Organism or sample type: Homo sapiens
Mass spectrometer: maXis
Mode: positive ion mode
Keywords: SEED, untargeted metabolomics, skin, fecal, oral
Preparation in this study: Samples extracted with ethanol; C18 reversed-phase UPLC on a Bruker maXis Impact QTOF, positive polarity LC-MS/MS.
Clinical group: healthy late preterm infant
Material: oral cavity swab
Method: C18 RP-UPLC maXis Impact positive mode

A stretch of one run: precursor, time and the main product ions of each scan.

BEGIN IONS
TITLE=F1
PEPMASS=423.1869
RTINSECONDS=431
85.1043 2
105.0368 4
133.0878 3
162.9802 4
163.0528 2
180.9936 6
239.1524 2
301.1468 23
339.2287 3
353.2066 12
354.2126 4
371.2182 17
372.2169 4
420.2894 21
421.2912 9
423.1863 100
END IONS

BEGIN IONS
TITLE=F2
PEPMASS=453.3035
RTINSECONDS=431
85.1049 4
89.0619 11
133.0889 17
149.0609 6
161.0611 4
177.1186 5
189.0463 4
221.1442 4
233.0750 5
241.2198 6
277.1021 6
353.2070 4
371.2171 9
428.2891 7
450.2959 55
450.7959 23
451.2717 6
451.3077 14
451.7927 4
453.3023 100
END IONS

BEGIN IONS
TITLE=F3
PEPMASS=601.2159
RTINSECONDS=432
85.1030 1
89.0615 1
105.0364 1
121.0669 1
133.0890 3
149.0623 1
163.0804 1
177.1162 2
233.0823 17
234.0885 3
261.1127 2
261.2267 1
337.1102 1
365.1430 3
381.1013 22
382.1060 4
383.1108 1
407.0682 1
409.0573 1
409.1282 1
428.2799 1
479.1768 5
480.1833 2
599.3676 1
599.4226 1
601.2162 100
END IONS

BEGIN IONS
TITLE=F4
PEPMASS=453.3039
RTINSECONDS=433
85.1033 4
89.0614 14
105.0342 3
133.0876 9
149.0658 3
177.1134 3
251.0800 3
277.0977 4
285.0717 3
333.1970 3
353.2057 5
371.2200 9
428.2797 5
428.7821 3
450.2939 50
450.7956 32
451.2916 11
453.3054 100
END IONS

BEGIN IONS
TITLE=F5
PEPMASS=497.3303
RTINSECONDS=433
89.0602 6
133.0879 6
166.0984 1
177.1156 5
197.0163 2
218.1036 1
233.0772 1
240.1178 1
241.2202 3
251.0876 2
277.0960 2
285.0670 2
289.1668 2
333.1969 2
353.2046 1
371.2201 3
375.2067 2
415.1862 2
419.2281 2
433.1962 2
451.2126 2
472.3145 2
494.3215 20
494.8246 15
495.3293 4
497.3298 100
END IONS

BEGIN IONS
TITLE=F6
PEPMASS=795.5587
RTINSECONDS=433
133.0889 1
793.5424 2
795.5599 100
END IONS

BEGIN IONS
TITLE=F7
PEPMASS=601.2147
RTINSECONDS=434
85.1036 1
89.0617 3
105.0340 1
133.0885 4
144.0811 1
149.0619 1
163.0805 1
177.1152 2
221.1425 1
231.0698 1
233.0828 15
234.0876 2
261.1144 1
261.2252 1
365.1433 2
381.1020 19
382.1053 5
383.1072 1
389.0463 1
407.0635 2
409.1376 1
421.1271 1
479.1762 16
480.1779 3
481.1814 1
599.3664 1
601.2147 100
END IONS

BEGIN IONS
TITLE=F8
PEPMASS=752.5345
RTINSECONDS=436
749.4604 1
749.5144 2
752.5341 100
END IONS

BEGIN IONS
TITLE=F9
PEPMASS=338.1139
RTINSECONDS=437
89.0607 10
100.9911 9
139.0551 10
145.0177 10
148.0611 15
161.0690 28
163.0313 35
181.0395 21
183.0843 17
189.0499 12
207.0576 69
215.0246 10
225.0708 16
227.1088 19
233.0738 36
251.0849 100
252.0862 13
274.1881 9
275.1952 11
277.0998 68
318.2133 27
321.1290 41
338.1152 60
END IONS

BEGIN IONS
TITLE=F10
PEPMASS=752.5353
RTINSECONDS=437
751.3238 1
751.5319 100
752.5352 38
END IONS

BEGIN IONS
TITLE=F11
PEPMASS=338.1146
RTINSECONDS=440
105.0358 27
161.0673 55
163.0319 33
181.0389 31
183.0849 26
189.0459 25
205.0967 21
207.0579 91
215.0277 24
225.0673 15
227.1081 37
233.0745 66
251.0846 100
277.1010 84
285.0715 14
295.1123 18
296.2001 15
303.1155 20
318.2133 72
318.7146 31
321.1271 40
338.1114 38
END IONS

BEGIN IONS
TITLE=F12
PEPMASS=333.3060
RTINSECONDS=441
71.0855 3
89.0615 5
105.0356 30
133.0901 5
149.0629 100
150.0644 4
151.0964 4
179.0044 6
197.0156 4
215.0256 10
245.0799 3
END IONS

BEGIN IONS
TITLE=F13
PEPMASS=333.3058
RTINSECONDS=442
85.1037 4
89.0596 8
105.0353 29
149.0622 100
150.0652 7
151.1000 5
197.0174 6
215.0263 8
END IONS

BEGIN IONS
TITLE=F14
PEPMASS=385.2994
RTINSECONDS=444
161.0665 1
163.0313 2
181.0402 2
183.0848 2
189.0429 1
196.0939 1
205.0939 1
207.0571 5
230.1547 2
233.0735 6
251.0825 7
252.0886 1
274.1833 1
275.1958 1
277.1019 2
293.1451 1
303.1189 1
321.1286 1
347.1461 1
362.2372 4
362.7371 1
365.1590 2
385.2991 100
END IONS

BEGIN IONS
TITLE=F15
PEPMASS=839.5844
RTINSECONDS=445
89.0607 1
133.0879 1
177.1154 1
836.6277 1
839.5858 100
END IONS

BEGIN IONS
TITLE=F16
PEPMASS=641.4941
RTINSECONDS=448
71.0874 1
85.1027 1
89.0609 13
99.1173 1
127.1498 1
131.0725 1
133.0878 17
134.0916 1
177.1152 9
183.2143 2
221.1421 1
271.2677 1
325.2041 100
326.2076 16
327.2122 3
337.1111 69
338.1147 14
339.1194 2
340.2261 1
END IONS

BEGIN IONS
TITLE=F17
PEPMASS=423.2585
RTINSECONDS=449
89.0615 1
134.9864 10
152.9976 45
154.0008 1
162.9818 34
163.9857 1
171.0081 1
180.9929 100
181.9963 4
182.9975 2
199.0040 16
237.0568 4
255.0690 1
311.1310 1
END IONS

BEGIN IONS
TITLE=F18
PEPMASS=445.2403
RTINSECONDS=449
177.0319 1
179.0710 4
259.0391 3
315.1027 5
333.1134 3
343.1723 1
389.1772 7
390.1804 1
443.3425 100
445.2407 15
END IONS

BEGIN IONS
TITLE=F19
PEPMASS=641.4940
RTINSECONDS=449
69.0712 1
85.1034 4
87.0456 1
89.0611 21
97.1018 1
111.1183 1
113.1341 2
117.0931 3
127.1494 2
131.0739 1
133.0886 30
134.0910 3
177.1153 11
183.2133 5
221.1427 2
227.2405 1
269.1411 1
271.2707 1
315.2967 1
325.2047 100
326.2082 17
327.2061 2
337.1106 72
337.2139 2
338.1134 13
339.1146 2
355.2201 2
373.2381 2
428.2778 4
428.7823 2
459.2875 1
575.4284 2
592.3856 2
638.4262 1
639.4247 2
641.4941 2
END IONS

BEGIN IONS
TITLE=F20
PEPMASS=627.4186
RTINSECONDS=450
103.0413 2
133.0868 2
177.1146 1
318.2130 5
318.7121 2
325.1234 1
325.2048 100
326.2090 15
327.2109 2
337.1132 5
542.0188 2
591.3857 5
592.3879 2
611.4874 1
624.0457 19
625.0490 3
END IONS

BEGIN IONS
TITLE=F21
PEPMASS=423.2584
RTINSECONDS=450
134.9865 11
152.9975 50
154.0002 2
162.9823 35
163.9856 2
171.0076 1
180.9929 100
181.9964 4
182.9967 1
199.0037 16
237.0571 4
255.0673 1
311.1313 1
END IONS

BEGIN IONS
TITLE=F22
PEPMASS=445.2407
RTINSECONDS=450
179.0714 3
259.0388 3
315.1028 4
333.1135 2
389.1768 5
443.3428 100
445.2408 11
END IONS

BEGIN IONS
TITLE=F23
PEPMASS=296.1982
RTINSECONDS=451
81.0719 8
100.9934 5
113.0410 7
119.0046 6
126.0455 10
137.0128 5
139.0538 14
145.0204 12
148.0556 7
161.0659 30
163.0319 32
181.0419 19
183.0817 23
189.0456 11
197.0113 5
205.0948 25
207.0590 66
215.0253 9
225.0702 18
233.0739 38
234.0815 7
251.0849 74
252.0901 7
274.1846 12
275.1977 6
277.1003 55
296.1992 100
END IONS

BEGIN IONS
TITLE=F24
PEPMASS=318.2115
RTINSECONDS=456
105.0354 33
106.0412 9
137.0133 6
145.0208 6
148.0592 5
149.0625 58
150.0647 41
161.0679 21
163.0301 15
164.0403 4
181.0399 13
183.0801 12
189.0457 10
205.0951 16
207.0574 26
208.0629 5
215.0255 5
225.0696 9
226.1006 5
227.1069 13
233.0741 21
251.0561 4
251.0848 47
277.1024 27
295.1070 5
296.1971 9
296.7014 4
318.2120 100
END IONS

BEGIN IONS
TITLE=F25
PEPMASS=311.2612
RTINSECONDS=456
105.0345 58
149.0623 100
179.0080 5
197.0135 6
215.0236 6
311.2593 26
END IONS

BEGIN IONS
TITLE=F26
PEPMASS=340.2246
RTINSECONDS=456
105.0347 100
163.0271 5
163.0780 91
181.0406 6
189.0485 5
197.0192 5
205.0908 5
207.0568 13
225.0670 11
227.1086 7
233.0733 14
249.1229 7
251.0830 24
277.0984 19
318.2060 9
321.1294 7
338.1114 17
340.2265 51
END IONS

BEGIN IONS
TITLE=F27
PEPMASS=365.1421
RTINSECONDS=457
105.0351 6
197.0154 11
207.0567 5
215.0282 9
233.0731 6
243.1034 11
251.0836 5
365.1433 100
END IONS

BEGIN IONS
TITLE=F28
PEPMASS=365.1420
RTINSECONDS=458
207.0588 9
243.1031 7
362.7441 10
365.1436 100
END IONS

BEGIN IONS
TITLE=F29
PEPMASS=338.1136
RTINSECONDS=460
189.0507 15
205.0948 17
215.0297 15
233.0741 21
251.0820 38
336.2017 13
338.1125 100
END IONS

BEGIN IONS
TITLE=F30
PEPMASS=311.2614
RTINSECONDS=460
95.0839 4
105.0348 38
149.0618 100
311.2637 27
END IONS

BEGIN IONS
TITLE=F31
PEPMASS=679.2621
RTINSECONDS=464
337.1102 52
338.1138 10
339.1206 1
365.1416 100
366.1440 21
367.1479 4
677.4916 59
END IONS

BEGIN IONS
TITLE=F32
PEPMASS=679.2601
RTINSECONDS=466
243.1026 2
337.1097 53
338.1136 9
365.1413 100
366.1459 26
367.1485 3
677.3362 1
677.4915 58
END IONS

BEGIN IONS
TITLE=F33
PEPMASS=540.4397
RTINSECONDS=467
81.0704 4
89.0607 8
102.0924 9
123.1189 24
133.0881 15
177.1140 4
197.2280 3
221.1442 2
283.1796 2
283.2669 30
284.2726 6
300.2960 4
340.3264 100
341.3298 24
342.3388 4
366.3459 2
422.4019 3
523.4338 5
537.3762 2
538.3958 2
540.4364 25
END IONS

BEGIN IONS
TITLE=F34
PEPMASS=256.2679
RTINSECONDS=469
74.0638 4
88.0763 4
102.0924 11
130.1242 4
256.2674 100
END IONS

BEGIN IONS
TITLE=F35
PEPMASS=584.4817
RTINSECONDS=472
89.0614 67
133.0874 100
177.1165 44
197.2297 15
267.1607 26
270.3215 45
337.1115 24
338.1092 12
371.2374 24
407.0630 9
483.3739 21
484.3782 11
558.0269 18
567.4587 14
END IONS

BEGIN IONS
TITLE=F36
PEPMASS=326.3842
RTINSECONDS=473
105.0350 1
149.0628 2
184.2090 2
186.2240 17
187.2287 3
277.0995 1
326.3835 100
END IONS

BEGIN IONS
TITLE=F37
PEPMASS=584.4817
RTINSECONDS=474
89.0608 45
113.1348 17
133.0872 100
175.1071 18
177.1183 31
197.2299 17
267.1597 37
268.1635 18
270.3188 44
337.1068 22
371.2333 27
483.3657 23
558.0219 72
568.4659 21
END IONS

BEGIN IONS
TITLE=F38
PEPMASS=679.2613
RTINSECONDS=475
337.1099 46
338.1130 8
339.1123 2
365.1414 100
366.1454 24
367.1435 3
677.3969 2
677.4926 37
END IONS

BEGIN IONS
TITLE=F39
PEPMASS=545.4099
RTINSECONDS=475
109.1025 1
117.0928 1
135.1192 1
233.0844 2
337.1096 17
338.1142 3
543.3890 1
545.4091 100
END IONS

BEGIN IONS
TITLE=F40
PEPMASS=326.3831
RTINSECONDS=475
184.2097 4
186.2238 17
187.2294 6
326.3825 100
END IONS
